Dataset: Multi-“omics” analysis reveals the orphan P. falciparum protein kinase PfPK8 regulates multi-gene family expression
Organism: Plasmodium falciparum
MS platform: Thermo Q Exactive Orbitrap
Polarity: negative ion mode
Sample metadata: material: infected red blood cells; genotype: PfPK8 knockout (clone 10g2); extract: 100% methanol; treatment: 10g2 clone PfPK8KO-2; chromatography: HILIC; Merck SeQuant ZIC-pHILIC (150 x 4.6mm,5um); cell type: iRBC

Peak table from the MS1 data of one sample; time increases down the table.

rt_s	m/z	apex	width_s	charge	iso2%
824	417.163	5.4e4	15	-	-
824	873.556	1.2e5	11	1	-
824	825.553	5.0e4	11	-	-
824	266.149	4.9e4	9	-	-
825	112.994	2.5e5	6	-	-
825	217.033	1.8e5	13	-	-
825	307.115	5.5e4	12	-	-
826	131.046	3.0e5	12	-	-
826	112.978	2.3e5	8	-	-
826	228.051	1.3e5	14	-	-
826	193.072	8.3e4	30	-	-
826	146.059	7.8e4	6	-	-
826	542.222	7.5e4	11	-	-
826	105.936	7.5e4	47	-	-
826	617.356	5.9e4	27	1	-
826	502.135	5.4e4	16	-	-
827	715.472	8.4e4	15	-	-
827	195.066	8.0e4	15	-	-
827	545.196	7.2e4	11	-	-
827	364.087	6.0e4	11	-	-
827	208.020	5.9e4	11	-	-
827	304.115	5.0e4	9	-	-
828	168.028	4.1e5	11	1	-
828	598.383	1.4e5	11	1	-
828	362.121	1.0e5	11	1	-
828	332.110	6.4e4	11	-	-
828	203.067	5.2e4	16	-	-
829	188.056	3.2e5	10	1	-
829	251.071	1.0e5	11	-	-
829	184.002	8.5e4	11	-	-
829	315.082	8.0e4	10	-	-
829	824.550	7.8e4	14	-	-
829	173.046	6.8e4	16	-	-
829	186.026	5.1e4	11	-	-
829	475.111	5.0e4	10	-	-
829	253.044	4.7e4	7	-	-
830	302.099	2.5e5	11	1	-
830	283.055	9.6e4	7	-	-
830	202.083	6.6e4	10	-	-
830	271.037	6.0e4	9	-	-
831	247.093	1.3e5	19	-	-
831	323.035	7.2e4	9	-	-
832	145.051	1.5e5	27	-	-
832	232.066	1.2e5	11	-	-
832	248.078	8.1e4	9	-	-
832	225.062	7.2e4	8	-	-
832	88.040	6.3e4	20	-	-
832	295.093	5.6e4	11	-	-
832	873.190	5.2e4	5	-	-
833	809.155	4.2e5	13	1	-
833	261.101	1.9e5	6	-	-
833	562.036	1.3e5	11	1	-
833	831.137	1.1e5	8	1	-
833	713.410	6.6e4	8	-	-
833	112.973	6.3e4	9	-	-
833	912.167	5.6e4	6	1	-
833	214.833	5.0e4	11	-	-
834	112.993	2.5e5	6	-	-
834	684.084	2.2e5	11	1	-
834	243.062	2.2e5	12	-	-
834	924.182	1.6e5	8	1	-
834	248.023	1.4e5	11	-	-
834	146.058	1.0e5	3	-	-
834	700.054	7.1e4	4	-	-
834	760.078	5.8e4	10	-	-
834	578.011	4.9e4	8	-	-
835	358.209	2.3e5	29	-	-
835	430.042	7.6e4	10	-	-
835	187.072	5.8e4	8	-	-
836	232.046	2.2e5	12	-	-
836	265.083	1.5e5	16	-	-
836	991.167	1.4e5	13	1	-
836	662.604	8.3e4	9	-	-
836	168.043	8.1e4	12	-	-
836	230.054	7.9e4	10	-	-
836	523.152	7.2e4	7	-	-
836	119.050	5.9e4	73	-	-
836	213.078	5.9e4	11	-	-
836	273.072	5.4e4	11	-	-
836	556.140	4.8e4	8	-	-
837	261.043	1.5e5	10	-	-
837	146.034	8.9e4	16	-	-
837	1004.647	8.1e4	5	2	-
838	662.253	1.4e5	10	-	-
838	964.161	1.0e5	9	-	-
838	609.140	8.7e4	8	-	-
838	698.079	5.8e4	13	-	-
838	359.213	5.3e4	10	-	-
838	146.062	4.9e4	10	-	-
839	662.195	2.2e5	10	-	-
839	340.126	8.7e4	13	-	-
839	408.012	6.4e4	15	-	-
840	1147.197	2.9e5	9	2	-
840	568.156	1.5e5	11	-	-
840	348.105	1.0e5	12	-	-
840	410.027	7.1e4	13	-	-
841	608.138	3.0e5	15	-	-
841	165.526	8.7e4	11	-	-
841	171.077	6.5e4	22	-	-
842	112.994	2.2e5	10	-	-
842	121.041	1.5e5	20	-	-
842	303.049	1.4e5	13	-	-
842	150.525	1.1e5	12	-	-
842	145.062	6.4e4	18	-	-
843	1122.729	2.0e5	12	2	-
843	151.021	1.5e5	12	-	-
843	131.091	9.5e4	5	-	-
843	107.802	6.3e4	10	-	-
843	969.687	3.6e5	9	1	-
843	179.047	1.1e5	8	-	-
843	153.067	1.1e5	8	-	-
843	127.051	7.1e4	11	-	-
843	540.017	5.7e4	14	-	-
844	143.046	2.3e5	14	-	-
844	107.690	1.5e5	14	-	-
844	221.082	1.4e5	144	-	-
844	369.987	1.4e5	8	-	-
844	469.064	1.2e5	13	-	-
844	1098.256	1.2e5	11	2	-
844	540.008	4.8e4	16	-	-
845	288.066	3.7e5	15	1	-
845	254.079	3.4e5	14	1	-
845	423.153	2.7e5	16	1	-
845	243.614	9.8e4	8	-	-
845	185.057	8.5e4	6	-	-
845	371.985	7.4e4	8	-	-
845	87.056	6.0e4	14	-	-
846	210.088	2.4e5	14	-	-
846	228.099	2.0e5	17	-	-
846	197.057	1.4e5	10	-	-
846	177.034	1.4e5	13	-	-
847	367.990	1.7e5	10	-	-
847	129.541	7.6e4	10	-	-
848	112.977	2.3e5	35	-	-
848	153.532	2.2e5	12	-	-
848	1227.324	1.4e5	3	-	-
848	160.007	1.1e5	11	-	-
848	135.541	1.0e5	5	-	-
848	363.098	9.3e4	14	-	-
848	1251.797	8.0e4	8	2	-
848	795.318	6.5e4	10	-	-
849	306.134	3.9e5	14	1	-
849	920.244	3.0e5	9	1	26
849	337.044	1.4e5	14	-	-
849	159.066	1.1e5	7	-	-
849	336.167	8.3e4	9	-	-
849	1099.259	7.7e4	11	-	-
850	842.166	3.9e5	10	1	-
850	211.076	1.9e5	16	-	-
850	478.090	1.1e5	12	-	-
850	942.225	7.7e4	10	-	-
850	741.501	7.0e4	4	-	-
851	635.142	4.5e5	12	1	15
851	460.260	1.4e5	12	-	-
851	344.032	1.4e5	18	-	-
851	153.538	6.4e4	8	-	-
852	611.146	1.1e5	7	-	-
852	219.175	1.0e5	38	-	-
852	689.185	7.7e4	7	-	-
852	656.634	6.7e4	6	-	-
852	406.001	5.8e4	8	-	-
852	985.585	4.8e4	5	-	-
853	146.033	2.1e5	5	-	-
853	1085.273	1.9e5	7	1	-
853	193.035	1.2e5	11	-	-
853	404.047	9.9e4	10	-	-
853	112.998	6.5e4	11	-	-
853	518.161	6.0e4	5	-	-
854	110.985	4.5e5	9	-	-
854	533.106	3.5e5	12	1	6
854	418.069	2.7e5	7	1	-
854	302.100	1.8e5	8	-	-
854	508.123	1.3e5	10	-	-
854	1134.213	8.5e4	7	1	-
854	85.029	8.3e4	17	-	-
854	351.070	8.2e4	7	-	-
854	400.032	7.8e4	9	-	-
854	766.342	7.3e4	9	-	-
854	517.110	7.2e4	6	-	-
854	1107.255	5.8e4	9	-	-
854	213.186	5.7e4	7	-	-
854	758.414	5.6e4	5	-	-
854	446.134	5.1e4	7	-	-
855	428.179	1.6e5	9	-	-
855	149.045	1.5e5	19	-	-
855	563.321	1.0e5	9	1	-
855	489.142	9.6e4	9	-	-
855	943.220	8.5e4	9	1	-
855	141.017	8.5e4	9	-	-
855	651.115	8.4e4	11	-	-
855	800.171	8.0e4	11	-	-
855	95.014	7.1e4	7	-	-
855	99.045	6.1e4	7	-	-
855	152.002	6.0e4	7	-	-
855	524.095	5.3e4	4	-	-
856	468.130	1.5e5	11	-	-
856	125.024	7.1e4	8	-	-
856	657.126	5.6e4	9	-	-
856	516.278	5.2e4	7	-	-
857	161.057	3.8e5	9	-	-
857	180.060	1.6e5	15	-	-
857	341.121	9.9e4	7	-	-
857	162.049	5.5e4	12	-	-
857	517.164	5.4e4	7	-	-
857	171.066	4.8e4	14	-	-
858	359.119	4.7e5	8	1	-
858	242.052	3.1e5	14	-	-
858	310.114	2.9e5	8	1	-
858	274.105	1.3e5	11	-	-
858	831.233	9.4e4	6	-	-
858	713.475	9.2e4	12	1	-
858	417.162	8.4e4	12	-	-
858	277.033	8.4e4	8	-	-
858	367.105	8.3e4	10	-	-
858	389.132	7.8e4	9	-	-
858	559.237	7.5e4	13	-	-
858	134.865	6.1e4	5	-	-
858	177.040	5.4e4	7	-	-
858	157.087	4.9e4	17	-	-
858	201.038	4.8e4	7	-	-
858	146.029	3.1e5	8	-	-
858	121.030	2.8e5	128	-	-
858	487.306	2.7e5	13	1	33
858	348.092	2.6e5	12	-	-
858	257.151	1.4e5	35	-	-
858	391.136	1.3e5	9	-	-
858	312.094	1.1e5	9	-	-
858	237.124	9.8e4	35	-	-
858	258.038	8.6e4	8	-	-
858	116.929	6.2e4	7	-	-
858	344.099	5.9e4	6	-	-
859	174.041	1.7e5	11	-	-
859	273.073	1.4e5	12	-	-
859	515.329	1.3e5	15	-	-
859	250.093	1.0e5	11	-	-
859	421.113	6.4e4	8	-	-
859	193.072	6.4e4	20	-	-
859	679.503	5.7e4	7	-	-
859	132.021	5.5e4	8	-	-
859	491.083	5.4e4	14	-	-
859	364.065	5.3e4	10	-	-
859	173.046	5.2e4	5	-	-
860	401.015	3.1e5	13	-	-
860	131.035	2.5e5	19	-	-
860	112.993	2.5e5	4	-	-
860	563.179	1.4e5	11	-	-
860	640.139	1.0e5	8	-	-
860	584.367	8.2e4	12	-	-
860	436.159	7.5e4	6	-	-
860	383.131	6.1e4	15	-	-
860	299.073	5.9e4	19	-	-
860	132.042	5.8e4	8	-	-
861	297.022	6.5e4	11	-	-
861	197.022	6.5e4	11	-	-
861	130.040	5.8e4	12	-	-
861	236.105	4.8e4	7	-	-
861	476.112	4.8e4	9	-	-
862	314.136	4.0e5	11	1	-
862	256.095	1.7e5	13	-	-
862	497.094	9.7e4	9	-	-
862	211.145	5.2e4	11	-	-
862	142.051	5.0e4	19	-	-
863	112.979	1.3e5	7	-	-
863	343.126	6.5e4	6	-	-
863	242.079	6.5e4	17	-	-
864	475.112	2.1e5	15	-	-
864	572.184	1.5e5	8	-	-
864	146.091	7.1e4	9	-	-
864	325.184	7.1e4	22	-	-
864	500.087	6.8e4	8	-	-
865	146.065	4.9e5	5	-	-
865	94.980	4.3e5	47	-	-
865	146.024	3.7e5	9	-	-
865	357.134	2.4e5	16	-	-
865	372.222	1.2e5	32	-	-
865	826.558	1.1e5	13	-	-
865	129.019	1.1e5	20	-	-
865	372.102	7.5e4	6	-	-
865	186.026	6.6e4	6	-	-
866	350.121	1.8e5	9	-	-
866	205.160	1.5e5	391	-	-
866	597.389	7.4e4	6	-	-
866	317.067	7.0e4	6	-	-
866	257.239	7.0e4	11	-	-
866	169.098	6.9e4	20	-	-
866	117.056	5.5e4	6	-	-
866	356.220	5.5e4	12	-	-
867	329.112	2.2e5	16	-	-
867	112.995	2.1e5	18	-	-
867	370.234	1.3e5	29	1	-
867	484.114	9.1e4	10	-	-
867	353.037	8.2e4	13	-	-
867	158.082	7.4e4	9	-	-
868	331.056	4.9e5	12	1	8
868	147.043	4.6e5	13	-	-
868	337.064	3.1e5	13	-	-
868	245.971	8.6e4	7	-	-
868	504.197	8.0e4	8	-	-
868	87.045	6.0e4	13	-	-
869	301.965	1.8e5	11	-	-
869	476.165	1.1e5	12	-	-
869	301.123	1.1e5	12	-	-
869	103.059	8.7e4	9	-	-
869	316.070	8.2e4	10	-	-
869	462.122	5.8e4	12	-	-
870	825.554	3.0e5	17	-	-
870	571.237	1.4e5	12	-	-
870	244.023	1.0e5	15	-	-
870	146.093	8.7e4	6	-	-
870	483.185	7.8e4	15	-	-
870	438.110	7.0e4	5	-	-
870	149.054	5.6e4	9	-	-
870	169.031	5.2e4	6	-	-
871	570.083	2.5e5	9	1	-
871	217.083	2.5e5	12	-	-
871	416.130	2.0e5	10	-	-
871	424.033	1.1e5	10	-	-
871	294.102	9.3e4	11	-	-
871	864.571	9.1e4	35	-	-
871	171.041	8.2e4	17	-	-
871	176.936	7.4e4	7	-	-
871	517.175	6.3e4	6	-	-
872	184.002	1.0e5	19	-	-
872	311.169	9.7e4	12	-	-
872	375.116	8.3e4	7	-	-
872	441.041	6.7e4	13	-	-
872	258.134	6.0e4	7	-	-
873	288.084	1.5e5	9	-	-
873	386.238	1.5e5	36	-	-
873	185.112	1.4e5	121	-	-
873	260.089	9.2e4	13	-	-
873	592.065	9.0e4	10	-	-
873	132.019	8.5e4	4	-	-
873	495.195	7.5e4	9	-	-
873	132.868	7.0e4	23	-	-
873	193.123	5.8e4	11	-	-
873	457.169	5.8e4	10	-	-
873	228.051	5.4e4	8	-	-
873	474.185	4.8e4	11	-	-
873	229.156	4.8e4	5	-	-
874	188.068	4.5e5	10	1	-
874	146.065	3.4e5	6	-	-
874	269.075	1.7e5	12	-	-
874	233.155	1.5e5	638	-	-
874	558.065	1.1e5	11	-	-
874	453.103	8.5e4	8	-	-
874	432.101	6.6e4	7	-	-
874	202.036	6.6e4	9	-	-
874	671.131	5.1e4	5	-	-
874	189.052	5.8e4	14	-	-
874	266.005	5.3e4	13	-	-
874	228.124	5.2e4	9	-	-
875	130.062	8.9e4	9	-	-
875	230.086	8.7e4	18	-	-
875	364.065	6.3e4	7	-	-
875	543.279	5.7e4	10	-	-
875	193.051	4.8e4	9	-	-
876	318.060	2.7e5	8	-	-
876	323.098	1.0e5	7	-	-
876	308.099	7.8e4	12	-	-
876	429.058	7.4e4	12	-	-
876	279.083	6.6e4	7	-	-
876	713.475	5.3e4	9	-	-
877	301.066	4.8e5	8	1	-
877	419.107	1.2e5	9	-	-
877	340.042	1.2e5	8	-	-
877	132.009	1.1e5	12	-	-
877	486.113	9.2e4	6	-	-
877	272.054	8.7e4	10	-	-
877	159.066	8.2e4	22	-	-
877	317.039	7.6e4	9	-	-
877	488.310	6.5e4	7	-	-
877	176.044	6.5e4	8	-	-
877	103.004	5.8e4	22	-	-
877	323.047	5.7e4	5	-	-
877	381.101	5.1e4	6	-	-
878	359.119	4.9e5	10	-	-
878	810.535	3.9e5	10	1	14
878	304.061	1.5e5	11	-	-
878	237.091	1.4e5	4	-	-
878	116.929	1.0e5	5	-	-
878	269.089	9.6e4	11	-	-
878	115.040	8.4e4	68	-	-
878	277.033	8.4e4	8	-	-
878	645.401	8.2e4	8	-	-
878	489.304	7.7e4	10	-	-
878	871.571	7.6e4	6	-	-
878	278.981	7.0e4	5	-	-
878	439.145	5.1e4	7	-	-
879	334.126	2.3e5	10	-	-
879	267.072	1.0e5	10	-	-
879	343.118	8.6e4	7	-	-
879	154.076	8.5e4	13	-	-
879	96.960	8.4e4	19	-	-
879	468.128	8.2e4	11	-	-
879	141.017	7.8e4	8	-	-
879	131.990	5.0e4	11	-	-
879	179.073	5.0e4	12	-	-
880	143.035	4.9e5	16	1	-
880	154.012	3.3e5	11	-	-
